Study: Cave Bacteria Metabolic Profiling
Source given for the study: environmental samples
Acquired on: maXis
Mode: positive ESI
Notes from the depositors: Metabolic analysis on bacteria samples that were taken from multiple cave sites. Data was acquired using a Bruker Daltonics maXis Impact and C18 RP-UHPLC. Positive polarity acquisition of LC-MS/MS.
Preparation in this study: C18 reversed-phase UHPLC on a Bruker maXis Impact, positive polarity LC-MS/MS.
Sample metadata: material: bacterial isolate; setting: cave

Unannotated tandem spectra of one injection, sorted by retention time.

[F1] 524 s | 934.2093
abundant (25-100%): 262.1056 440.2873 537.8166 593.2566 679.4075 706.3403 735.9478 736.9530 771.4771 828.0077

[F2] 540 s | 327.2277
less abundant (5-25%): 116.9683 119.0845 123.1158 192.0315 199.1450 225.1880 252.9066 256.1762 284.1872
abundant (25-100%): 327.2282

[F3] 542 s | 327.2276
less abundant (5-25%): 85.0617 95.0828 144.0951 196.9714 199.0749 224.1184 287.1100 297.2621 325.2185
abundant (25-100%): 327.2284

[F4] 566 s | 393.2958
low abundance (0-5%): 148.1339 281.1821 303.2281
less abundant (5-25%): 121.0280 150.0259 167.0317 393.2962
abundant (25-100%): 149.0222

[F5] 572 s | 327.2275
less abundant (5-25%): 81.0708 192.8778 233.1828 243.8852 256.2624 284.2927 285.2768 325.2123 325.3271
abundant (25-100%): 327.2286

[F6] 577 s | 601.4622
low abundance (0-5%): 89.0601 134.0887 205.0875 301.1415 323.2158 327.2220 361.3187 413.2532 599.1712
abundant (25-100%): 601.4627

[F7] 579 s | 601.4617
low abundance (0-5%): 82.9447 115.0754 193.0877 301.1360 309.1260 321.2331 327.2310 335.1285 371.9873
abundant (25-100%): 601.4613

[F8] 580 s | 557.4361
low abundance (0-5%): 124.0969 164.0755 176.0627 273.2167 301.1401 326.2331 361.1657 383.2934 462.0847
abundant (25-100%): 557.4353

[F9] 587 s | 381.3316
less abundant (5-25%): 77.0048 99.0837 119.0886 125.1397 161.1275 325.1780 338.3389 379.2588
abundant (25-100%): 97.1012 381.3332

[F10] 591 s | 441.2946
less abundant (5-25%): 82.9447 158.9797 270.3101 327.2257 383.2566 394.4054 439.5055
abundant (25-100%): 315.1540 395.4125 441.2949

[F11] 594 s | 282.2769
abundant (25-100%): 103.9825 105.0692 134.0950 149.0222 150.0261 175.1104 177.0715 181.1095 202.8543 215.1415

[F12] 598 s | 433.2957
abundant (25-100%): 149.0247 164.9848 179.0000 180.9815 194.9934 196.9788 197.0083 210.9905 213.0043 228.9995

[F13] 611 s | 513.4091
low abundance (0-5%): 159.0424 210.1422 277.0804 311.2888
less abundant (5-25%): 228.2280 256.2626 283.2600 284.2664 469.3265
abundant (25-100%): 513.4073

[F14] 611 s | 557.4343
less abundant (5-25%): 75.9028 119.0907 122.1008 162.0749 221.1192 258.1453 352.2397 419.2187 555.3505
abundant (25-100%): 557.4346

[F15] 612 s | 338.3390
less abundant (5-25%): 79.0573 84.0434 86.0592 150.1800 284.2925
abundant (25-100%): 83.0840 114.0900 123.1154 296.3217 338.3387

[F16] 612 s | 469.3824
low abundance (0-5%): 120.0252 152.1106 154.0831 199.0209 245.0553 335.1521 453.3579 467.2038
less abundant (5-25%): 200.0936
abundant (25-100%): 469.3832

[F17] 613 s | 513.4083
low abundance (0-5%): 109.0637
less abundant (5-25%): 167.0393 175.1088 256.2596 257.2688 283.2598 363.7895 469.3282 511.3937
abundant (25-100%): 513.4079

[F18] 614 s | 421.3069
low abundance (0-5%): 116.0431 174.9852 189.0046 310.1901 375.2465 419.2755
less abundant (5-25%): 309.1835 366.2495
abundant (25-100%): 365.2449 421.3062

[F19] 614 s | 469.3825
low abundance (0-5%): 121.1012 184.9899 231.1984 247.0602 294.1215 296.9835 349.0646
less abundant (5-25%): 102.0918 467.3513
abundant (25-100%): 469.3828

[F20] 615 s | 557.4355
less abundant (5-25%): 211.1288 284.8101 293.2137 316.1934 343.0411 371.2238 487.3698 519.9937 555.3925
abundant (25-100%): 557.4331

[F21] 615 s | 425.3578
low abundance (0-5%): 111.1180 155.0766 162.9770 193.1231 258.0909
less abundant (5-25%): 164.9368 365.2126 422.3043 423.3125
abundant (25-100%): 425.3558

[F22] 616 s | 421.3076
less abundant (5-25%): 93.0697 111.0813 133.0913 146.9822 255.0757 374.2979 419.2549
abundant (25-100%): 309.1800 365.2450 421.3055

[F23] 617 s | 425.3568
less abundant (5-25%): 157.0170 162.0800 181.1039 191.0005 197.0098 209.0812 264.1230 338.1512 423.3075
abundant (25-100%): 425.3558

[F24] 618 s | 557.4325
less abundant (5-25%): 191.1037 192.9934 225.0828 226.0740 259.8920 347.2140 501.2019 552.1183 555.4417
abundant (25-100%): 557.4344

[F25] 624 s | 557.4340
low abundance (0-5%): 107.0840 158.0636 326.2033 391.2642
less abundant (5-25%): 105.0492 233.0790 251.1730 344.9062 363.1260
abundant (25-100%): 557.4332

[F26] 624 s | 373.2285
abundant (25-100%): 97.0991 119.0840 137.0996 148.0512 210.1823 255.1327 315.1936 325.2063 328.1556 371.2692

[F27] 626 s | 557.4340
less abundant (5-25%): 80.9489 95.0862 119.0883 135.9707 217.0528 327.2254 343.1779 555.4138 555.4474
abundant (25-100%): 557.4357

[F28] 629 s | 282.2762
abundant (25-100%): 115.9631 149.0195 192.8708 202.8659 210.8833 215.8878 220.8679 233.8985 238.8751 267.2004

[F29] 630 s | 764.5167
less abundant (5-25%): 359.2006 437.1925 438.2784 497.3264 583.3878 612.9026 621.4094
abundant (25-100%): 525.3504 554.3783 764.5125

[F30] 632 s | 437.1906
less abundant (5-25%): 97.1028 100.0751 132.1022 174.9927 234.0781 306.2166 313.1708 330.1855 435.3222
abundant (25-100%): 437.1895

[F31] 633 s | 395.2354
abundant (25-100%): 109.1039 134.0932 142.9984 157.0205 167.0365 185.0064 187.0292 199.0276 349.2300 395.2335

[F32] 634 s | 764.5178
less abundant (5-25%): 437.1835 467.8067 473.1435 554.3696 679.4651
abundant (25-100%): 380.2429 467.3008 525.3395 583.3864 764.5193

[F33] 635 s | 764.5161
less abundant (5-25%): 198.9716 233.1777 342.2161 371.2367 380.2505 409.2654 496.3222 525.3513 554.3654
abundant (25-100%): 764.5142

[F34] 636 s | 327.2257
less abundant (5-25%): 192.8708 210.8844 215.8869 233.8964 235.8914 238.8785 243.8775 261.8889 325.2130
abundant (25-100%): 327.2262

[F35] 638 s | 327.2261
less abundant (5-25%): 115.9622 192.8722 210.8803 215.8858 233.8969 234.8954 238.8800 245.8790 325.2119
abundant (25-100%): 327.2255

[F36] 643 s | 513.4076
less abundant (5-25%): 190.0080 256.2642 257.2698 283.2638 287.1713 344.2287 469.3734 470.3801 471.3757
abundant (25-100%): 513.4050

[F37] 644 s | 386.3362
less abundant (5-25%): 111.0798 115.9677 129.9630 138.0597 191.0973 225.0937 288.1021 295.1285 300.2316
abundant (25-100%): 386.3362

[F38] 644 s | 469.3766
low abundance (0-5%): 199.0267 205.0173 255.1286 337.1581 359.2112 375.1852 466.5336 467.3533
less abundant (5-25%): 287.1723
abundant (25-100%): 469.3789

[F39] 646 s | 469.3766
low abundance (0-5%): 163.0068 163.0347 167.0797 213.9388 301.2278
less abundant (5-25%): 130.9667 184.9918 227.0514 287.1690
abundant (25-100%): 469.3803

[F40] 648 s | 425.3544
less abundant (5-25%): 116.9718 167.0358 170.9922 174.9884 176.9832 185.0086 188.9977 205.0062 341.1936
abundant (25-100%): 425.3543

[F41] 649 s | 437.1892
less abundant (5-25%): 152.9984 173.0054 177.0200 209.1853 242.2877 247.0556 333.1781 355.1776 416.2097
abundant (25-100%): 437.1879

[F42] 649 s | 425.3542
less abundant (5-25%): 116.9715 155.0059 159.0002 160.9865 170.9917 183.0457 185.0093 195.0668 199.0056
abundant (25-100%): 425.3545

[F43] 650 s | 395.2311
abundant (25-100%): 167.0312 170.9902 174.9913 185.0101 207.1165 303.2264 349.2282 393.2048 393.2892 395.2359

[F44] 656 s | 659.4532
low abundance (0-5%): 213.0931 333.2723 392.8560 404.2366 419.2532 491.2668 584.0625 657.4489
less abundant (5-25%): 657.4868
abundant (25-100%): 659.4550

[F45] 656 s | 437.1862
less abundant (5-25%): 145.0138 145.1000 149.0210 171.0544 173.0071 311.1536 334.1038 347.2265 350.1625
abundant (25-100%): 437.1878

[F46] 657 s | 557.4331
less abundant (5-25%): 145.1024 198.0675 255.0931 343.2145 428.2132 495.4257 550.1780 554.2605 555.4238
abundant (25-100%): 557.4306

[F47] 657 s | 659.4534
low abundance (0-5%): 278.2739 279.1798 361.1942
less abundant (5-25%): 211.1437 291.2263 325.2287 419.2585 420.2552 491.2664
abundant (25-100%): 659.4545

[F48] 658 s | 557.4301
less abundant (5-25%): 122.0998 194.9213 237.0329 249.1528 314.1703 327.2284 351.2638 388.1571 389.2213
abundant (25-100%): 557.4311

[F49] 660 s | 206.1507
less abundant (5-25%): 98.9739 106.0719 107.0482 117.9492 136.0866 148.0839 150.0647 164.1196
abundant (25-100%): 103.0524 105.0678

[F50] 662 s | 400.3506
less abundant (5-25%): 85.0626 122.0361 227.1853 286.0837 287.1269 311.1987 341.2037 343.2116 356.1498
abundant (25-100%): 400.3510

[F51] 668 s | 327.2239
less abundant (5-25%): 215.8850 217.8798 220.8640 228.8924 230.8610 233.8960 245.8770 261.8891 325.2079
abundant (25-100%): 327.2237

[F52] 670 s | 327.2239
less abundant (5-25%): 158.9632 215.8867 217.8822 220.8642 228.8896 233.8960 240.8702 243.8773 325.2127
abundant (25-100%): 327.2231

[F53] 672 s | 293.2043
less abundant (5-25%): 119.9544 133.9717 150.0982 211.9419 230.2029 247.9671 291.2618
abundant (25-100%): 115.9632 117.9582 229.9523

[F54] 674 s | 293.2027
less abundant (5-25%): 98.9597 118.9658 132.0441 135.9713 211.9370 229.9520 247.9601 291.2608
abundant (25-100%): 115.9614 117.9579

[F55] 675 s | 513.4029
less abundant (5-25%): 158.9605 213.2316 227.1818 256.2545 257.2656 272.0449 283.2573 311.3023 327.2139
abundant (25-100%): 513.4044

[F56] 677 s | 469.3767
less abundant (5-25%): 131.0022 140.9961 170.9574 198.9963 283.0650 292.1360 301.2130 429.3226 467.2655
abundant (25-100%): 469.3768

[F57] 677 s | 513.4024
less abundant (5-25%): 98.0976 238.2579 255.0698 256.2595 283.2563 284.2631 343.2186 467.3319 511.4836
abundant (25-100%): 513.4019

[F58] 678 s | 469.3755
low abundance (0-5%): 184.9771 200.0267 217.0332 330.2297 344.2054
less abundant (5-25%): 141.0126 168.0332 181.0457 301.1293
abundant (25-100%): 469.3792

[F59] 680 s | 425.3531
less abundant (5-25%): 117.9900 140.9891 158.9948 167.0318 170.9917 174.9889 185.0088 190.9981 255.0807
abundant (25-100%): 425.3523

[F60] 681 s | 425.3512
less abundant (5-25%): 130.9982 153.0155 157.0113 170.9881 173.0046 174.9855 191.0115 199.0268
abundant (25-100%): 189.0021 425.3501

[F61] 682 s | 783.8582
less abundant (5-25%): 389.2388 437.1748 506.3398 525.8511 554.3654 641.4299 728.9968 737.5228 738.4948
abundant (25-100%): 783.8577

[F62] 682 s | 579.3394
less abundant (5-25%): 197.0605 240.0560 255.0536 290.1482 298.1080 301.1333 327.2155 499.3240 530.3734
abundant (25-100%): 579.3400

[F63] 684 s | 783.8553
less abundant (5-25%): 135.1153 244.1649 409.2668 422.2263 447.2750 467.3004 496.3146 525.3457 737.4771
abundant (25-100%): 783.8595

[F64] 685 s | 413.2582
abundant (25-100%): 84.0424 107.0870 109.1061 123.1162 205.0192 210.0504 219.0318 343.0849 370.3201 411.4707

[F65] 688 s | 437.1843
less abundant (5-25%): 156.9865 170.9928 172.9904 176.0786 301.1750 313.1606 327.2271 331.1595 348.7967
abundant (25-100%): 437.1844

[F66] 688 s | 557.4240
less abundant (5-25%): 158.9627 196.9655 243.0742 255.0456 255.9400 273.0780 286.0052 319.1009 341.1252
abundant (25-100%): 557.4281

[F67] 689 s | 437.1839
less abundant (5-25%): 109.0997 119.0110 174.0061 231.1108 301.2021 311.1410 325.2055 343.3054 368.1882
abundant (25-100%): 437.1841

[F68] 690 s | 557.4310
less abundant (5-25%): 133.0965 233.0336 234.0695 241.0391 282.1588 347.1871 434.3485 486.0872 554.6686
abundant (25-100%): 557.4268

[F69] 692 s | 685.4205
low abundance (0-5%): 257.1080 277.1162 288.1770 297.1370 359.0646 612.4493 671.2736 682.6307 683.3664
abundant (25-100%): 685.4200

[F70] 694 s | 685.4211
low abundance (0-5%): 260.1479 497.2660 609.3772 666.4464 683.4681
abundant (25-100%): 685.4218

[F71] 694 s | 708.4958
less abundant (5-25%): 439.1937 665.4467
abundant (25-100%): 495.2547 496.2583 551.3152 552.3192 607.3777 608.3782 663.4388 664.4401

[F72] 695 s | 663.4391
less abundant (5-25%): 383.1285 440.2015 552.3192 663.4432
abundant (25-100%): 439.1931 495.2554 496.2563 551.3162 607.3746 608.3817

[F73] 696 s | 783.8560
less abundant (5-25%): 117.0888 447.2789 467.2985 467.7987 563.3776 583.8804 612.3920 641.4185 679.4427
abundant (25-100%): 783.8561

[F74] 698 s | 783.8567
less abundant (5-25%): 124.0845 380.2387 467.2965 496.3184 496.8163 525.3467 526.3416 727.9863 737.4932
abundant (25-100%): 783.8561

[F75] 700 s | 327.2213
less abundant (5-25%): 202.8655 210.8795 215.8850 222.8593 232.8627 233.8936 243.8792 256.8783 261.8876
abundant (25-100%): 327.2213

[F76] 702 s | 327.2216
less abundant (5-25%): 116.9696 117.9556 194.8671 217.8817 220.8681 243.8742 261.8862 325.2093
abundant (25-100%): 215.8852 327.2207

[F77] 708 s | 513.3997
low abundance (0-5%): 135.0778 148.9766 309.1290 364.1323
less abundant (5-25%): 123.1133 130.1610 256.2563 357.3067 412.4666
abundant (25-100%): 513.4012

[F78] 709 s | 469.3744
low abundance (0-5%): 120.9833 175.0060 185.0047 233.0693 363.1900
less abundant (5-25%): 135.0501 174.9849 183.0508 340.1845
abundant (25-100%): 469.3752

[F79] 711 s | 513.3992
less abundant (5-25%): 156.9933 195.0639 203.0166 229.2312 255.0492 256.2583 283.2619 343.2166 510.4930
abundant (25-100%): 513.3992

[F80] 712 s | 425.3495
less abundant (5-25%): 156.9759 158.9898 172.9869 173.0094 185.0087 189.0012 203.0138 213.0387 359.2038
abundant (25-100%): 425.3487

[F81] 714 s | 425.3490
less abundant (5-25%): 128.9574 167.0284 174.9854 175.9873 185.0012 186.9758 187.0025 199.0024 385.1844
abundant (25-100%): 425.3489

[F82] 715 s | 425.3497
less abundant (5-25%): 142.9991 167.0300 176.9819 185.0065 189.0037 195.0656 199.0016 203.0194 213.0106
abundant (25-100%): 425.3483

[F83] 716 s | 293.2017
less abundant (5-25%): 92.9512 116.9679 118.9585 119.9522 133.9713 135.9688 229.9523 237.2206
abundant (25-100%): 115.9609 117.9569

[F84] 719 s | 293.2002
less abundant (5-25%): 97.9513 119.9519 126.9635 133.9714 135.9643 211.9411 229.9539 291.2665
abundant (25-100%): 115.9608 117.9566

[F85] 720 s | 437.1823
less abundant (5-25%): 155.0343 158.0635 173.0157 182.9996 198.9979 214.2414 303.1137 313.1545 435.3172
abundant (25-100%): 437.1806

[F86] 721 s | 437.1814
less abundant (5-25%): 132.9859 167.0390 175.0322 255.0467 303.1107 325.2007 327.2158 331.1700 435.3093
abundant (25-100%): 437.1828

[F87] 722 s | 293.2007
less abundant (5-25%): 90.9744 95.0866 100.0856 116.9697 119.9563 133.9698 135.9292 229.9525
abundant (25-100%): 115.9614 117.9571

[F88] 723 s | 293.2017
less abundant (5-25%): 61.0931 116.9696 133.9679 158.9576 211.9447 213.9333 249.9654
abundant (25-100%): 115.9611 117.9566 119.9542

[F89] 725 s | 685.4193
less abundant (5-25%): 135.1147 307.0163 343.2122 366.1224 437.1836 603.2489 627.5029 683.3609 683.4139
abundant (25-100%): 685.4139

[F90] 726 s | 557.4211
less abundant (5-25%): 121.0290 208.0888 233.0690 327.2317 344.2211 389.3251 412.6516 421.2369 555.4055
abundant (25-100%): 557.4225

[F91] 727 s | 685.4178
less abundant (5-25%): 96.0873 124.8949 187.0196 297.0841 328.2095 345.1954 357.1488 373.2220 647.1420
abundant (25-100%): 685.4174

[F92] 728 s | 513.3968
low abundance (0-5%): 219.0533 308.1969
less abundant (5-25%): 143.1031 256.2511 283.2574 299.1865 315.0920 343.2116 445.0611
abundant (25-100%): 513.3980

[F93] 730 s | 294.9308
less abundant (5-25%): 116.9686 133.9709 211.9397 229.9524 247.9635 267.1630 293.1886
abundant (25-100%): 115.9610 117.9567 119.9503

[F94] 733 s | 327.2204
less abundant (5-25%): 115.9598 118.9645 192.8678 210.8777 215.8863 228.8934 233.8949 235.8914 325.2025
abundant (25-100%): 327.2194

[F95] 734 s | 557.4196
less abundant (5-25%): 133.0886 147.9974 231.1181 235.0449 255.0582 327.2259 371.2111 392.2084 555.4617
abundant (25-100%): 557.4235

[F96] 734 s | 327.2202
less abundant (5-25%): 211.8818 215.8823 220.8624 228.8854 235.8882 243.8755 256.8786 325.2047
abundant (25-100%): 233.8936 327.2214

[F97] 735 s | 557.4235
less abundant (5-25%): 176.0560 184.9725 211.1042 223.1766 325.2057 375.2483 419.2163 423.1505 499.3819
abundant (25-100%): 557.4203

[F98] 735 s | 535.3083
less abundant (5-25%): 96.0190 97.1010 109.0968 284.9683 287.0862 291.0945 301.1960 451.7748 489.3672
abundant (25-100%): 535.3090

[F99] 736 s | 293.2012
less abundant (5-25%): 116.9669 118.9666 133.9700 185.1319 211.9434 229.9517 247.9601
abundant (25-100%): 115.9598 117.9566 119.9512

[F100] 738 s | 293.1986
less abundant (5-25%): 118.9627 119.9516 133.9695 185.9684 211.9426 231.9456 291.2586
abundant (25-100%): 115.9616 117.9570 229.9492

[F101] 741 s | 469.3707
less abundant (5-25%): 100.9679 165.0162 172.9851 184.9722 189.0029 204.0590 299.1112 466.5167 467.3136
abundant (25-100%): 469.3717

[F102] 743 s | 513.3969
less abundant (5-25%): 153.1189 201.0209 283.2603 284.2570 287.1667 313.2772 356.2161 363.7791 511.3581
abundant (25-100%): 513.3987

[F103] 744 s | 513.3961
low abundance (0-5%): 168.9397 224.9913 257.0517 258.2673 343.2088 371.2213
less abundant (5-25%): 256.2571 257.2544 283.2521
abundant (25-100%): 513.3964

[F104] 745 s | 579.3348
less abundant (5-25%): 205.1139 255.0542 258.2705 301.1311 301.2121 327.2155 353.0904 428.1489 577.4011
abundant (25-100%): 579.3303

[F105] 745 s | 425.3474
less abundant (5-25%): 143.0007 147.0075 174.9867 184.9903 185.0080 188.9953 198.9926 205.0114 337.1787
abundant (25-100%): 425.3473

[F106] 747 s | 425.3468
less abundant (5-25%): 152.9935 161.0127 170.9890 174.9842 184.9785 189.0031 190.9950 207.0656 243.0501
abundant (25-100%): 425.3472

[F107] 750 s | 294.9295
less abundant (5-25%): 118.9641 119.9524 133.9195 135.9701 158.9556 211.9370 213.9461 229.9504
abundant (25-100%): 115.9609 117.9562

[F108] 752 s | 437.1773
less abundant (5-25%): 173.0055 174.9830 184.0456 185.0004 189.0064 195.0595 303.1123 392.2067 435.3031
abundant (25-100%): 437.1785

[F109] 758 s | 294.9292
less abundant (5-25%): 116.9628 119.9526 135.9658 197.1278 211.9426 229.9484 231.9420 247.9559
abundant (25-100%): 115.9602 117.9558

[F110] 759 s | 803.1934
less abundant (5-25%): 117.0853 400.2505 439.2704 496.3169 505.3094 554.8403 737.4738 799.6885
abundant (25-100%): 554.3625 803.1938

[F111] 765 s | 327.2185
less abundant (5-25%): 116.9669 117.9527 215.8813 217.8765 230.8549 233.8916 235.8901 261.8895 325.2011
abundant (25-100%): 327.2194

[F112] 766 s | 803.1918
less abundant (5-25%): 186.1195 248.1797 313.0612 342.1968 380.2297 438.2679 467.2994 525.3302 612.3925
abundant (25-100%): 803.1950

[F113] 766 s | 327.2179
less abundant (5-25%): 116.9666 192.8662 215.8808 220.8566 233.8916 235.8871 238.8669 243.8749 325.2003
abundant (25-100%): 327.2179

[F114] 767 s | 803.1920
less abundant (5-25%): 117.0916 342.2025 447.2587 467.2915 737.4852
abundant (25-100%): 389.2320 409.7540 496.3130 525.3213 803.1889

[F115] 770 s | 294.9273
less abundant (5-25%): 116.9667 119.9530 127.9556 133.9688 137.9630 158.9584 211.9414 229.9475
abundant (25-100%): 115.9599 117.9551

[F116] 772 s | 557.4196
less abundant (5-25%): 183.9237 233.0665 253.1357 325.1935 329.1194 343.2054 369.1863 488.0451 555.3158
abundant (25-100%): 557.4159

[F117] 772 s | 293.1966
less abundant (5-25%): 76.9354 119.9493 125.9582 133.9694 195.1310 247.9598 254.1328
abundant (25-100%): 115.9597 117.9559 229.9492

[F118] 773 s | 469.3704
low abundance (0-5%): 96.0768 185.0065 201.0566
less abundant (5-25%): 142.0674 348.7396 355.2433 409.7823 439.3154 466.5212
abundant (25-100%): 469.3684
